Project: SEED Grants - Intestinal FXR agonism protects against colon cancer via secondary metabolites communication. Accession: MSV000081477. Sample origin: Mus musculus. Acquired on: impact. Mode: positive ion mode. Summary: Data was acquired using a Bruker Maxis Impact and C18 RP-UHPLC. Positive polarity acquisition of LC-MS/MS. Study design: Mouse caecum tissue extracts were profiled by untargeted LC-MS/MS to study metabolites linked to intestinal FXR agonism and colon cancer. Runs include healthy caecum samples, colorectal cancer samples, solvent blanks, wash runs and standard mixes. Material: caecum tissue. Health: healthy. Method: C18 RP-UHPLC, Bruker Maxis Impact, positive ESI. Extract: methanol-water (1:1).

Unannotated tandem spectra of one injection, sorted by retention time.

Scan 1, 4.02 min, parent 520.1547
233.057 / 999; 147.059 / 546; 232.073 / 363; 130.029 / 321; 206.120 / 259;
279.171 / 213; 161.130 / 210; 275.111 / 202; 187.053 / 190; 209.127 / 184;
425.143 / 178; 245.121 / 172; 303.106 / 172; 110.069 / 170; 130.094 / 161;
136.078 / 161; 192.075 / 160; 517.306 / 160; 456.285 / 159; 85.004 / 157;
201.113 / 156; 215.134 / 152; 299.086 / 152; 132.030 / 145; 200.116 / 145;
173.100 / 143; 245.158 / 140; 286.083 / 139; 175.055 / 137; 187.097 / 135;
233.121 / 134; 405.256 / 130; 262.148 / 127; 122.027 / 126; 143.014 / 126;
149.053 / 125

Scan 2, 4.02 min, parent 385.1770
385.176 / 999; 247.089 / 141; 367.168 / 130; 187.074 / 125; 231.105 / 118;
368.168 / 90; 138.103 / 81; 243.134 / 80; 283.142 / 80; 184.074 / 78;
131.084 / 77; 155.046 / 77; 210.108 / 75; 148.132 / 73; 207.987 / 72;
295.215 / 72; 96.089 / 71; 249.940 / 71; 246.137 / 69; 108.054 / 68;
100.977 / 66; 258.061 / 65; 114.985 / 64; 147.978 / 60; 259.091 / 60;
287.057 / 60; 242.076 / 58; 208.123 / 58; 229.159 / 58; 289.956 / 58;
238.082 / 57; 339.202 / 56; 367.235 / 55; 207.053 / 55; 338.224 / 53;
180.106 / 53

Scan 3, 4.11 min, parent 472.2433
180.102 / 999; 183.101 / 193; 347.160 / 149; 303.171 / 126; 168.066 / 118;
181.107 / 111; 348.162 / 35; 119.085 / 28; 182.095 / 25; 108.044 / 24;
329.148 / 22; 161.130 / 21

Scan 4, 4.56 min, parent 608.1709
608.170 / 999; 549.160 / 308; 180.102 / 220; 550.161 / 102; 303.171 / 68;
606.175 / 67; 492.121 / 57; 182.084 / 29; 181.106 / 21; 551.164 / 21;
505.134 / 21; 490.143 / 21; 547.160 / 20; 565.151 / 17; 534.125 / 13;
164.069 / 13; 564.141 / 13; 484.247 / 12; 493.127 / 12; 591.288 / 12;
520.116 / 12; 594.151 / 11; 548.164 / 11; 533.125 / 11; 317.153 / 11;
304.173 / 11; 521.123 / 9; 287.139 / 9; 506.131 / 9; 535.139 / 9;
497.252 / 8; 517.121 / 8; 529.139 / 8; 446.123 / 7; 337.099 / 7;
566.157 / 7

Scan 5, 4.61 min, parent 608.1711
608.170 / 999; 549.155 / 247; 180.102 / 124; 436.228 / 83; 550.157 / 78;
606.159 / 61; 339.136 / 57; 563.297 / 57; 462.210 / 52; 311.137 / 44;
565.165 / 40; 492.117 / 39; 313.146 / 38; 284.143 / 38; 520.121 / 38;
301.153 / 36; 606.223 / 35; 468.302 / 35; 185.133 / 34; 587.287 / 34;
148.079 / 33; 445.211 / 32; 531.224 / 32; 564.160 / 32; 475.113 / 32;
499.750 / 31; 465.276 / 30; 338.117 / 29; 566.144 / 28; 537.174 / 28;
377.235 / 28; 529.116 / 28; 151.088 / 27; 119.088 / 27; 399.216 / 27;
591.279 / 27

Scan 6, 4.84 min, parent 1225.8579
373.271 / 999; 355.259 / 707; 374.274 / 243; 356.263 / 220; 391.280 / 154;
337.250 / 63; 817.575 / 47; 375.276 / 42; 392.283 / 30; 343.262 / 22;
159.113 / 20

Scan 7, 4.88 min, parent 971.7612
171.112 / 999; 951.769 / 637; 951.527 / 555; 952.018 / 501; 952.266 / 335;
880.977 / 224; 110.071 / 217; 951.269 / 184; 952.524 / 179; 284.195 / 173;
143.120 / 151; 679.374 / 142; 200.136 / 136; 629.834 / 133; 881.739 / 129;
771.447 / 126; 268.162 / 125; 909.228 / 124; 952.770 / 120; 770.451 / 116;
169.097 / 115; 120.078 / 110; 880.720 / 106; 244.167 / 105; 172.116 / 98;
630.837 / 94; 358.207 / 91; 573.807 / 82; 881.475 / 82; 136.071 / 81;
874.967 / 74; 472.240 / 73; 235.110 / 72; 881.216 / 72; 571.321 / 70;
944.492 / 70

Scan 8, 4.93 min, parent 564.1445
564.145 / 999; 505.130 / 691; 506.134 / 184; 446.120 / 79; 562.159 / 49;
503.136 / 43; 507.137 / 22

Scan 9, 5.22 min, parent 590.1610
590.160 / 999; 531.147 / 470; 532.151 / 146; 588.165 / 60; 533.153 / 37;
472.133 / 35; 529.151 / 31; 473.138 / 11

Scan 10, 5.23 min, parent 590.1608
590.160 / 999; 531.148 / 492; 532.151 / 158; 588.164 / 46; 472.135 / 40;
529.152 / 37; 533.153 / 33; 473.138 / 11; 530.152 / 10

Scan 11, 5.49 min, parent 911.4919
409.162 / 999; 410.166 / 332; 120.083 / 129; 129.101 / 123; 525.315 / 70;
136.075 / 64; 217.083 / 54; 140.069 / 48; 413.267 / 41; 251.153 / 40;
698.866 / 38; 110.074 / 37; 204.087 / 37; 734.119 / 35; 221.123 / 34;
560.289 / 33; 167.083 / 32; 101.069 / 31; 226.114 / 29; 219.146 / 29;
302.136 / 29; 173.126 / 28; 202.134 / 28; 469.203 / 28; 431.283 / 26;
719.877 / 26; 371.213 / 26; 356.172 / 26; 765.444 / 26; 201.123 / 26;
316.120 / 26; 411.257 / 26; 327.166 / 25; 730.579 / 25; 187.072 / 25;
241.102 / 25

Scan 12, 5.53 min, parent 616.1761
616.176 / 999; 557.163 / 369; 558.167 / 127; 614.179 / 56; 559.168 / 35;
498.154 / 27; 555.170 / 26; 543.150 / 11; 523.283 / 9

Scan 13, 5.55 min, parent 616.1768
616.176 / 999; 557.163 / 429; 558.166 / 148; 614.180 / 59; 498.149 / 28;
559.170 / 27; 555.169 / 24; 556.169 / 13; 499.153 / 9

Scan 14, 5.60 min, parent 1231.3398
615.170 / 999; 1231.350 / 709; 616.170 / 678; 571.176 / 298; 617.174 / 136;
1229.335 / 120; 204.087 / 102; 572.182 / 99; 618.177 / 83; 565.326 / 72;
614.175 / 71; 302.120 / 68; 638.343 / 65; 836.414 / 64; 187.106 / 62;
679.990 / 59; 1213.348 / 59; 87.057 / 57; 597.162 / 53; 598.162 / 53;
136.071 / 52; 575.757 / 51; 845.396 / 51; 447.752 / 48; 111.099 / 48;
236.063 / 48; 864.759 / 48; 465.180 / 47; 452.198 / 47; 602.225 / 47;
469.089 / 46; 599.175 / 46; 585.333 / 45; 745.963 / 45; 718.420 / 45;
808.348 / 44

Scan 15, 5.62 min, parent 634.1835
616.177 / 999; 617.182 / 439; 557.167 / 266; 618.185 / 130; 614.188 / 93;
632.387 / 66; 634.182 / 61; 632.296 / 57; 199.142 / 56; 184.068 / 52;
631.336 / 50; 147.044 / 48; 558.172 / 48; 599.291 / 47; 632.354 / 47;
452.282 / 43; 130.038 / 42; 191.015 / 41; 631.372 / 39; 302.256 / 39;
367.123 / 38; 525.301 / 38; 583.402 / 38; 202.061 / 37; 203.185 / 37;
583.252 / 37; 249.186 / 36; 513.780 / 36; 286.064 / 36; 234.128 / 35;
174.071 / 35; 579.192 / 35; 595.304 / 35; 576.326 / 34; 162.137 / 34;
450.257 / 33

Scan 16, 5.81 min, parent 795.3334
409.163 / 999; 410.166 / 404; 136.075 / 111; 357.223 / 56; 120.080 / 55;
159.093 / 52; 315.232 / 50; 129.099 / 49; 137.080 / 48; 84.080 / 47;
201.088 / 45; 337.108 / 45; 779.393 / 42; 411.165 / 41; 503.303 / 39;
255.138 / 39; 166.084 / 38; 243.107 / 38; 410.431 / 38; 110.073 / 37;
637.382 / 36; 157.133 / 35; 602.247 / 35; 257.145 / 34; 558.230 / 34;
199.073 / 34; 160.083 / 34; 445.235 / 33; 148.087 / 33; 552.226 / 33;
664.268 / 33; 787.467 / 32; 680.397 / 32; 187.071 / 32; 661.843 / 31;
569.312 / 31

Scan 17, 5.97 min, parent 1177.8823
357.278 / 999; 358.282 / 240; 375.289 / 161; 785.591 / 137; 786.595 / 65;
339.268 / 59; 376.293 / 37; 359.285 / 32; 767.580 / 26

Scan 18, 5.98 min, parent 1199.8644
415.281 / 999; 416.285 / 251; 433.292 / 242; 807.572 / 186; 808.576 / 93;
434.295 / 59; 417.288 / 32; 809.579 / 22

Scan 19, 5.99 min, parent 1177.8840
357.279 / 999; 358.281 / 247; 375.289 / 158; 785.592 / 89; 339.268 / 63;
786.594 / 42; 376.293 / 36; 359.284 / 30

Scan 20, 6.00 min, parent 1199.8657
415.282 / 999; 433.292 / 248; 416.284 / 236; 807.573 / 93; 419.183 / 65;
434.296 / 50; 808.580 / 48; 413.268 / 45; 417.283 / 25

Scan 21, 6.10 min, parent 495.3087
495.307 / 999; 184.074 / 313; 121.030 / 36; 158.094 / 36; 86.097 / 36;
185.076 / 36; 261.051 / 36; 260.962 / 35; 101.057 / 35; 267.065 / 35;
137.130 / 34; 145.104 / 34; 265.157 / 34; 329.281 / 32; 246.942 / 32;
477.253 / 32; 430.152 / 31; 187.147 / 31; 137.102 / 31; 432.248 / 31;
359.817 / 30; 192.183 / 30; 492.338 / 29; 231.171 / 28; 359.015 / 28;
444.151 / 28; 477.289 / 28; 376.053 / 28; 115.073 / 27; 349.197 / 27;
385.148 / 27

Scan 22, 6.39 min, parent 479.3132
479.313 / 999; 149.099 / 18; 213.044 / 13; 337.270 / 13; 153.131 / 13;
191.182 / 12; 109.105 / 12; 422.212 / 12; 122.062 / 12; 137.137 / 12;
95.087 / 12; 338.307 / 11; 325.255 / 11; 151.098 / 11; 413.324 / 11;
150.101 / 11; 287.170 / 11; 143.085 / 11; 206.162 / 11; 232.805 / 10;
303.284 / 10; 411.331 / 10; 149.060 / 10; 173.130 / 10; 221.152 / 10;
233.045 / 10; 131.084 / 9; 199.150 / 9; 429.730 / 9; 423.327 / 9;
123.077 / 9; 203.194 / 9; 457.113 / 9; 279.115 / 9; 367.251 / 9;
414.364 / 9

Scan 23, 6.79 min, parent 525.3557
525.353 / 999; 184.075 / 123; 469.119 / 118; 339.290 / 87; 175.118 / 76;
255.312 / 71; 281.228 / 71; 104.112 / 68; 424.470 / 68; 267.108 / 67;
416.348 / 67; 187.110 / 64; 194.082 / 61; 275.891 / 61; 283.059 / 61;
176.071 / 61; 87.041 / 60; 377.275 / 60; 155.042 / 59; 156.992 / 59;
427.206 / 59; 489.211 / 58; 228.061 / 57; 240.042 / 57; 337.221 / 56;
155.867 / 55; 237.185 / 55; 442.197 / 55; 295.241 / 54; 413.047 / 54;
200.918 / 52; 325.105 / 52; 247.107 / 52; 288.979 / 52; 131.003 / 51;
184.100 / 51

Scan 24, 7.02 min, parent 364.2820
364.282 / 999; 149.062 / 132; 264.268 / 130; 94.066 / 87; 273.090 / 81;
196.042 / 68; 139.057 / 67; 184.011 / 65; 134.009 / 62; 306.214 / 61;
266.909 / 58; 281.019 / 58; 351.341 / 58; 248.874 / 58; 144.996 / 57;
233.832 / 56; 214.089 / 56; 306.180 / 56; 193.994 / 52; 192.965 / 51;
302.902 / 51

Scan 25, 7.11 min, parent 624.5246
323.255 / 999; 622.029 / 437; 324.259 / 208; 540.007 / 50; 325.262 / 24;
558.018 / 21; 477.990 / 20

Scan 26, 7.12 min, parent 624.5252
622.029 / 999; 323.256 / 283; 540.005 / 118; 324.259 / 62; 477.990 / 49;
558.019 / 34; 475.994 / 29; 393.970 / 27; 413.978 / 22; 415.974 / 21

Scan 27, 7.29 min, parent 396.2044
215.057 / 999; 371.188 / 586; 173.010 / 479; 203.020 / 465; 284.090 / 457;
189.006 / 437; 187.026 / 423; 185.010 / 313; 217.053 / 292; 174.991 / 287;
286.088 / 264; 177.003 / 250; 271.087 / 250; 131.002 / 236; 355.216 / 231;
170.996 / 206; 213.037 / 179; 369.173 / 175; 191.014 / 175; 373.227 / 174;
132.993 / 170; 372.191 / 170; 149.010 / 168; 353.178 / 167; 158.992 / 163;
187.006 / 158; 140.988 / 155; 201.044 / 153; 391.202 / 145; 209.052 / 143;
351.160 / 141; 227.095 / 133; 373.184 / 130; 229.074 / 120; 171.047 / 115;
199.029 / 115

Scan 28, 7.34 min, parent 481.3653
481.364 / 999; 441.365 / 112; 155.010 / 99; 163.147 / 74; 333.751 / 72;
203.176 / 63; 268.222 / 56; 81.071 / 55; 388.294 / 53; 149.130 / 50;
233.189 / 50; 406.765 / 48; 261.147 / 47; 451.249 / 47; 109.100 / 45;
86.098 / 44; 301.998 / 43; 191.175 / 43; 111.082 / 42; 227.183 / 41;
347.249 / 41; 221.198 / 40; 273.214 / 40; 219.166 / 38; 135.124 / 38;
175.175 / 38; 188.156 / 38; 350.266 / 38; 159.116 / 37; 275.138 / 37;
313.251 / 37; 277.882 / 37; 463.047 / 37; 189.124 / 37; 299.234 / 36;
162.971 / 35

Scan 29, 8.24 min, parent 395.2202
174.990 / 999; 189.006 / 853; 177.006 / 557; 170.996 / 433; 203.020 / 342;
199.026 / 332; 176.987 / 303; 158.995 / 292; 191.002 / 288; 185.010 / 268;
173.009 / 267; 367.199 / 238; 156.978 / 224; 167.037 / 218; 187.029 / 213;
187.005 / 211; 131.000 / 199; 191.024 / 194; 181.052 / 192; 145.017 / 185;
116.977 / 179; 313.164 / 174; 148.965 / 169; 217.037 / 164; 193.020 / 161;
143.001 / 152; 171.035 / 148; 157.015 / 139; 329.176 / 139; 331.177 / 137;
349.185 / 130; 149.009 / 130; 134.994 / 126; 183.047 / 125; 118.980 / 124;
209.084 / 123

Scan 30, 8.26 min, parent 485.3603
485.359 / 999; 115.966 / 75; 197.118 / 52; 187.035 / 45; 138.054 / 44;
111.080 / 40; 143.975 / 39; 229.231 / 38; 255.241 / 38; 131.976 / 37;
136.072 / 36; 347.127 / 36; 205.048 / 35; 191.868 / 35; 328.232 / 33;
372.824 / 33; 189.046 / 33; 102.091 / 32; 246.907 / 32; 273.223 / 32;
375.184 / 32; 229.188 / 32; 447.116 / 32; 157.988 / 31; 233.114 / 31;
482.371 / 30; 389.012 / 30; 221.827 / 29; 239.248 / 29; 333.209 / 29;
353.141 / 29; 466.035 / 29; 137.030 / 28

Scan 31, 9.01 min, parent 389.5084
149.023 / 999; 167.037 / 181; 387.271 / 169; 121.033 / 111; 212.898 / 86;
163.006 / 67; 251.124 / 65; 232.973 / 63; 49.910 / 61; 372.873 / 60;
302.766 / 58; 199.929 / 56; 278.804 / 55; 264.910 / 53; 304.947 / 49;
116.970 / 49; 333.946 / 48; 371.243 / 48; 149.983 / 48; 238.892 / 48;
244.992 / 48; 313.938 / 46; 375.963 / 46

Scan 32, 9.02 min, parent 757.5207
757.521 / 999; 505.336 / 127; 737.519 / 98; 679.463 / 72; 117.091 / 69;
563.388 / 69; 389.255 / 67; 447.287 / 65; 720.103 / 57; 445.281 / 50;
117.133 / 49; 291.213 / 49; 448.297 / 49; 353.050 / 46; 506.336 / 45;
329.255 / 44; 363.189 / 44; 677.937 / 43; 738.551 / 42; 184.084 / 42;
132.988 / 41; 264.883 / 40; 498.792 / 40; 194.055 / 39; 229.263 / 39;
271.107 / 38

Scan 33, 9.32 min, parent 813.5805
621.424 / 999; 447.291 / 930; 389.249 / 702; 117.090 / 697; 505.342 / 689;
622.428 / 659; 233.177 / 587; 563.372 / 435; 175.131 / 416; 371.243 / 371;
737.498 / 335; 506.346 / 325; 738.499 / 314; 679.446 / 293; 795.554 / 287;
157.123 / 277; 619.401 / 271; 185.078 / 254; 390.260 / 241; 186.117 / 231;
564.391 / 214; 796.537 / 208; 387.225 / 204; 184.080 / 202; 291.220 / 198;
313.191 / 198; 303.203 / 196; 620.409 / 194; 374.128 / 181; 447.937 / 181;
243.980 / 171; 115.068 / 162; 496.326 / 160; 581.096 / 160; 314.199 / 158;
190.907 / 156

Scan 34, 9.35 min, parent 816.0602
816.066 / 999; 389.253 / 164; 679.466 / 148; 563.381 / 147; 795.538 / 122;
621.426 / 105; 505.344 / 102; 447.300 / 86; 175.131 / 77; 737.515 / 73;
503.314 / 65; 680.444 / 54; 184.071 / 49; 157.117 / 48; 371.239 / 48;
190.906 / 47; 329.088 / 47; 271.957 / 46; 255.166 / 45; 545.361 / 45;
570.989 / 45; 284.812 / 44; 380.980 / 44; 739.491 / 44; 213.113 / 43;
421.059 / 43; 392.271 / 42; 448.295 / 40; 321.235 / 39; 309.154 / 37;
405.764 / 37; 622.408 / 37; 429.295 / 36; 175.035 / 36; 796.601 / 36;
432.287 / 35

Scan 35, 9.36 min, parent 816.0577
816.058 / 999; 621.417 / 208; 389.248 / 191; 505.333 / 183; 680.458 / 152;
679.464 / 125; 117.092 / 117; 738.502 / 97; 185.117 / 89; 564.396 / 82;
737.503 / 72; 390.254 / 65; 184.074 / 56; 468.329 / 56; 637.082 / 56;
331.214 / 56; 796.529 / 55; 173.947 / 54; 680.515 / 52; 506.345 / 51;
383.058 / 49; 441.307 / 47; 175.129 / 46; 302.708 / 46; 596.063 / 46;
450.987 / 45; 284.809 / 44; 371.242 / 44; 359.785 / 43

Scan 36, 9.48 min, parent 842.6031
563.372 / 999; 621.419 / 796; 447.290 / 776; 737.501 / 691; 389.251 / 613;
679.465 / 597; 505.333 / 437; 795.545 / 423; 186.126 / 386; 622.417 / 380;
117.088 / 324; 215.167 / 306; 545.366 / 298; 505.369 / 295; 680.471 / 285;
177.124 / 281; 506.341 / 269; 331.241 / 265; 184.888 / 260; 681.471 / 259;
291.215 / 244; 619.409 / 236; 237.042 / 232; 331.219 / 226; 175.131 / 222;
302.861 / 220; 445.305 / 217; 448.302 / 215; 313.196 / 213; 251.183 / 211;
561.347 / 211; 233.177 / 209; 388.089 / 209; 197.111 / 207; 739.511 / 207;
603.535 / 203

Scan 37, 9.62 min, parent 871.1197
447.293 / 999; 621.423 / 919; 389.252 / 917; 795.540 / 917; 679.459 / 820;
737.510 / 656; 117.090 / 601; 233.176 / 572; 175.133 / 539; 563.373 / 523;
505.334 / 501; 292.225 / 469; 680.469 / 390; 738.507 / 387; 853.584 / 366;
367.268 / 356; 796.555 / 334; 331.215 / 324; 157.122 / 286; 371.248 / 277;
206.141 / 262; 234.178 / 253; 449.293 / 250; 255.159 / 235; 871.112 / 232;
547.648 / 219; 323.912 / 213; 506.325 / 213; 147.120 / 208; 370.274 / 208;
503.330 / 206; 448.291 / 204; 181.054 / 200; 347.244 / 200; 302.704 / 197;
619.409 / 195

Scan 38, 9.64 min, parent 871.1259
389.254 / 999; 563.376 / 959; 621.419 / 943; 117.089 / 778; 679.465 / 716;
505.338 / 685; 233.178 / 652; 447.293 / 639; 738.514 / 480; 622.443 / 450;
737.497 / 428; 795.548 / 409; 853.583 / 409; 331.208 / 397; 175.135 / 374;
448.305 / 344; 157.122 / 310; 561.352 / 310; 796.542 / 307; 680.479 / 294;
234.179 / 285; 503.319 / 280; 115.075 / 266; 291.221 / 261; 619.407 / 250;
854.586 / 249; 367.277 / 242; 445.272 / 219; 735.496 / 192; 215.148 / 184;
371.240 / 184; 274.211 / 177; 206.132 / 176; 118.097 / 171; 235.162 / 171;
289.201 / 166

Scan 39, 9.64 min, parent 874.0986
874.103 / 999; 679.463 / 147; 563.379 / 139; 447.295 / 132; 505.331 / 123;
621.415 / 92; 117.090 / 68; 390.251 / 66; 389.247 / 65; 680.490 / 62;
737.493 / 61; 157.122 / 59; 738.511 / 55; 233.172 / 54; 506.340 / 49;
795.568 / 48; 872.582 / 45; 448.303 / 45; 854.575 / 43; 284.830 / 43;
853.591 / 42; 175.134 / 39; 622.407 / 35; 313.194 / 34; 215.148 / 33;
795.506 / 33; 308.996 / 32; 234.179 / 31; 565.377 / 31; 167.077 / 30;
462.793 / 30; 677.440 / 29; 332.248 / 28; 449.296 / 27; 709.472 / 27;
164.030 / 27

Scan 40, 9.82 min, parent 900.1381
621.423 / 999; 505.333 / 928; 447.297 / 862; 563.378 / 839; 737.509 / 703;
233.174 / 599; 795.546 / 431; 796.538 / 369; 506.346 / 348; 680.457 / 301;
853.591 / 282; 564.378 / 279; 206.149 / 276; 389.252 / 272; 390.259 / 267;
184.892 / 262; 175.138 / 257; 622.421 / 243; 331.229 / 235; 358.270 / 235;
186.126 / 230; 291.215 / 230; 679.464 / 228; 137.109 / 226; 561.363 / 203;
795.507 / 203; 157.121 / 201; 855.588 / 201; 740.755 / 193; 197.113 / 184;
405.065 / 183; 328.758 / 177; 175.025 / 176; 268.819 / 176; 205.125 / 172;
378.080 / 171
